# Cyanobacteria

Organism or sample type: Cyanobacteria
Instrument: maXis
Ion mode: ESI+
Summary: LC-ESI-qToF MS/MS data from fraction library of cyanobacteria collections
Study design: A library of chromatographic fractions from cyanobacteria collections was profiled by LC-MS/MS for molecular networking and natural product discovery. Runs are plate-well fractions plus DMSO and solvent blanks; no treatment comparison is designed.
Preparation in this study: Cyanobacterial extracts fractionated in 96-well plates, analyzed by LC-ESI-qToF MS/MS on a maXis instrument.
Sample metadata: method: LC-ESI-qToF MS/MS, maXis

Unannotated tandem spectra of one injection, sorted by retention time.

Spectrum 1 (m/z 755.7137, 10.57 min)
(176.0320, 8.3%)
(205.1272, 8.5%)
(224.1967, 7.7%)
(226.9523, 16.0%)
(233.0352, 7.8%)
(274.0923, 8.1%)
(371.1496, 7.0%)
(422.2335, 7.3%)
(428.2505, 7.0%)
(436.9433, 7.3%)
(437.2220, 7.7%)
(460.2334, 8.3%)
(463.2476, 7.2%)
(490.4089, 7.3%)
(498.2968, 9.7%)
(515.3674, 7.7%)
(554.3647, 7.2%)
(608.9351, 7.0%)
(611.8010, 8.0%)
(688.4510, 7.5%)
(694.3369, 12.5%)
(695.3494, 9.4%)
(698.4482, 14.1%)
(699.2372, 9.6%)
(709.4630, 10.9%)
(710.3790, 18.2%)
(710.4866, 9.3%)
(711.3802, 100.0%)
(712.3797, 50.6%)
(713.3882, 17.7%)
(714.3393, 7.2%)
(734.4532, 7.8%)
(737.5172, 11.2%)
(752.5417, 15.6%)
(753.5081, 8.1%)
(753.5687, 13.1%)

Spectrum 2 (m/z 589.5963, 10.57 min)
(109.0226, 49.4%)
(126.0329, 68.4%)
(177.1716, 79.8%)
(182.9061, 62.0%)
(201.1428, 57.0%)
(206.2001, 48.1%)
(226.9520, 82.3%)
(228.0745, 64.5%)
(236.1254, 48.1%)
(252.8815, 51.9%)
(274.2076, 51.9%)
(274.2438, 50.6%)
(286.0357, 57.0%)
(293.2040, 51.9%)
(301.2169, 62.0%)
(306.2102, 64.5%)
(320.8562, 100.0%)
(334.2068, 57.0%)
(343.1854, 50.6%)
(350.9324, 48.1%)
(387.8627, 48.1%)
(391.2125, 50.6%)
(456.9184, 72.1%)
(494.5684, 54.4%)
(516.3842, 74.7%)
(517.2618, 54.4%)
(542.5014, 49.4%)
(552.4924, 54.4%)
(554.3882, 75.9%)
(557.4564, 51.9%)
(561.2869, 63.3%)
(574.4492, 50.6%)
(583.3824, 49.4%)
(586.2262, 50.6%)
(587.2383, 55.7%)
(587.4205, 86.1%)

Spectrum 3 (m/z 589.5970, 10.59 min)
(184.8858, 43.1%)
(186.0899, 49.6%)
(226.9520, 40.4%)
(320.8694, 46.8%)
(337.1634, 47.7%)
(362.2038, 36.7%)
(363.1966, 38.5%)
(369.3350, 36.7%)
(377.1933, 40.4%)
(378.2984, 34.9%)
(385.1715, 33.9%)
(385.8512, 41.3%)
(388.8541, 40.4%)
(390.3158, 40.4%)
(391.2126, 39.5%)
(393.3446, 45.0%)
(399.1788, 35.8%)
(410.1416, 39.5%)
(424.3828, 46.8%)
(478.4188, 37.6%)
(484.2202, 33.9%)
(494.5561, 45.0%)
(506.9150, 39.5%)
(520.4163, 33.9%)
(548.4079, 33.9%)
(553.0024, 45.9%)
(554.0062, 35.8%)
(556.4469, 34.9%)
(568.0151, 38.5%)
(569.7141, 43.1%)
(570.2747, 56.0%)
(572.5529, 33.9%)
(586.4193, 56.9%)
(587.4193, 100.0%)
(587.5302, 39.5%)
(587.8413, 51.4%)

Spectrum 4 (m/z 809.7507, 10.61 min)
(226.9496, 32.9%)
(301.0877, 12.6%)
(315.1005, 12.0%)
(336.9332, 11.4%)
(362.9197, 13.6%)
(377.2541, 14.8%)
(386.1901, 13.0%)
(393.2221, 12.0%)
(429.1590, 12.0%)
(430.9129, 14.8%)
(433.3406, 12.2%)
(466.3208, 12.0%)
(497.3049, 18.5%)
(498.3091, 14.6%)
(569.3275, 23.8%)
(584.4161, 11.6%)
(588.3057, 12.8%)
(597.3565, 17.1%)
(640.4078, 11.6%)
(642.1855, 15.4%)
(672.3959, 24.8%)
(673.3993, 13.2%)
(680.4474, 14.8%)
(709.4416, 12.2%)
(721.4466, 100.0%)
(722.4481, 58.1%)
(723.4586, 16.9%)
(739.5388, 11.4%)
(791.5261, 38.4%)
(792.5304, 25.4%)
(806.3724, 14.8%)
(806.4614, 11.6%)
(806.5149, 11.8%)
(807.5168, 17.3%)
(807.5566, 12.6%)
(807.6223, 11.8%)

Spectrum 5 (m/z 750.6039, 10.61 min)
(107.0455, 2.1%)
(153.0867, 2.5%)
(226.9513, 5.7%)
(236.1315, 2.1%)
(238.9066, 2.6%)
(313.2697, 2.3%)
(375.2548, 2.2%)
(456.2636, 2.1%)
(494.5626, 5.0%)
(531.3441, 2.3%)
(533.2124, 2.1%)
(557.3483, 2.5%)
(589.4658, 2.8%)
(655.3060, 3.6%)
(670.8613, 2.2%)
(680.2445, 2.3%)
(681.4589, 2.1%)
(693.3462, 6.3%)
(694.3503, 3.0%)
(695.3383, 2.8%)
(695.3834, 3.2%)
(695.5275, 2.1%)
(696.3400, 2.9%)
(709.3791, 100.0%)
(710.0859, 2.3%)
(710.3813, 51.8%)
(711.3803, 43.9%)
(712.3779, 18.1%)
(713.3806, 4.0%)
(716.3722, 3.2%)
(746.4349, 2.2%)
(746.8444, 2.2%)
(747.4537, 2.9%)
(747.8448, 4.0%)
(748.4904, 3.3%)
(748.5420, 3.6%)

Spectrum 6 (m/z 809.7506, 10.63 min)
(146.1150, 17.0%)
(163.0573, 15.8%)
(185.0494, 16.7%)
(200.9508, 16.7%)
(201.0398, 23.0%)
(219.0520, 16.1%)
(226.9509, 24.2%)
(250.7557, 15.5%)
(287.1748, 17.3%)
(291.1164, 17.3%)
(301.0898, 29.9%)
(336.9777, 16.4%)
(344.1156, 15.5%)
(371.1660, 15.5%)
(373.1133, 21.2%)
(377.2643, 19.1%)
(415.1519, 15.5%)
(497.3090, 80.9%)
(498.3209, 26.0%)
(499.3146, 23.6%)
(531.2121, 16.4%)
(558.3409, 18.8%)
(569.3313, 30.4%)
(625.3836, 31.3%)
(639.4064, 31.0%)
(665.4212, 16.4%)
(693.4395, 27.1%)
(709.4474, 19.1%)
(721.4489, 100.0%)
(722.4578, 77.3%)
(723.4501, 19.7%)
(738.5072, 16.7%)
(749.5110, 23.3%)
(791.5189, 40.9%)
(792.5294, 23.0%)
(807.4896, 19.4%)

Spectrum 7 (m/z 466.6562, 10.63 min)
(109.1038, 67.1%)
(135.9675, 55.7%)
(149.9326, 49.4%)
(150.8794, 63.3%)
(184.8816, 59.5%)
(191.1785, 55.7%)
(201.9539, 63.3%)
(214.2520, 100.0%)
(226.9541, 51.9%)
(234.0422, 74.7%)
(242.2556, 46.8%)
(243.2952, 58.2%)
(265.9615, 57.0%)
(270.3111, 77.2%)
(302.8324, 45.6%)
(343.6617, 77.2%)
(352.7918, 60.8%)
(358.9400, 58.2%)
(388.3377, 44.3%)
(413.2833, 50.7%)
(424.9576, 53.2%)
(425.0637, 48.1%)
(428.3029, 51.9%)
(437.1896, 46.8%)
(447.3871, 50.7%)
(455.5083, 57.0%)
(463.2742, 70.9%)
(463.3417, 51.9%)
(464.3434, 53.2%)
(464.4761, 63.3%)
(464.5299, 51.9%)
(464.7466, 60.8%)

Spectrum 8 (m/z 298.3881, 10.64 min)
(98.9734, 25.6%)
(125.1323, 40.1%)
(131.8941, 30.7%)
(133.0988, 32.9%)
(158.9722, 29.2%)
(163.1513, 33.6%)
(177.1134, 24.8%)
(184.8877, 100.0%)
(258.2752, 62.8%)

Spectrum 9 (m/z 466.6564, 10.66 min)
(75.9148, 59.5%)
(144.0562, 86.5%)
(153.0525, 55.4%)
(167.1452, 54.1%)
(210.1160, 47.3%)
(213.1785, 66.2%)
(227.9546, 50.0%)
(241.1017, 55.4%)
(242.2807, 100.0%)
(255.1034, 51.4%)
(259.1746, 51.4%)
(264.9272, 54.1%)
(265.9598, 56.7%)
(268.3028, 47.3%)
(326.3358, 54.1%)
(329.1847, 62.2%)
(358.9662, 51.4%)
(362.9430, 55.4%)
(402.2621, 77.0%)
(404.9603, 77.0%)
(421.3473, 50.0%)
(428.2944, 58.1%)
(463.1968, 52.7%)
(463.3446, 32.4%)
(464.2337, 56.7%)
(464.2932, 40.5%)
(464.4752, 48.7%)
(464.7912, 50.0%)

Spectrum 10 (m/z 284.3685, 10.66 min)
(127.1412, 86.7%)
(156.9889, 100.0%)
(202.9787, 82.2%)
(225.2320, 80.0%)
(267.2869, 86.7%)
(268.3028, 88.9%)
(282.2762, 80.0%)

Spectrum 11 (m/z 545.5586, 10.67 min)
(119.0841, 36.5%)
(178.9960, 38.5%)
(184.8896, 100.0%)
(199.0968, 50.0%)
(226.9481, 25.0%)
(229.0826, 51.1%)
(257.1892, 36.5%)
(260.1268, 41.7%)
(269.2292, 40.6%)
(277.2608, 60.4%)
(293.1305, 27.1%)
(333.1691, 34.4%)
(339.8508, 36.5%)
(365.1259, 41.7%)
(419.2662, 33.3%)
(433.2388, 51.1%)
(447.2143, 38.5%)
(457.8339, 45.8%)
(460.3151, 47.9%)
(466.3926, 43.8%)
(473.4881, 39.6%)
(474.2244, 40.6%)
(489.2822, 36.5%)
(498.8483, 38.5%)
(502.4634, 36.5%)
(509.3016, 37.5%)
(511.3018, 55.2%)
(542.4141, 37.5%)
(542.6180, 37.5%)
(543.2763, 38.5%)
(543.3769, 49.0%)
(543.5710, 58.3%)

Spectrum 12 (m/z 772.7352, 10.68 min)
(158.9620, 31.6%)
(194.9964, 13.0%)
(226.9514, 73.2%)
(227.1469, 14.7%)
(227.9502, 21.2%)
(231.0288, 13.6%)
(232.0904, 22.6%)
(233.0969, 13.6%)
(235.0900, 13.8%)
(264.0919, 18.1%)
(298.9146, 14.4%)
(327.2053, 13.0%)
(354.2427, 15.0%)
(362.9241, 37.3%)
(365.2623, 22.0%)
(399.3815, 14.1%)
(430.9086, 35.0%)
(456.2715, 25.7%)
(458.8599, 15.3%)
(472.2759, 12.7%)
(488.2953, 38.7%)
(494.5630, 35.0%)
(498.9041, 26.3%)
(516.3268, 100.0%)
(517.3257, 48.6%)
(518.6520, 13.3%)
(530.7526, 17.0%)
(566.8852, 13.0%)
(635.8931, 15.3%)
(697.5250, 16.1%)
(702.8447, 21.5%)
(728.6733, 13.6%)
(740.4995, 28.5%)
(741.5051, 13.6%)
(754.5201, 15.0%)
(770.5159, 28.2%)
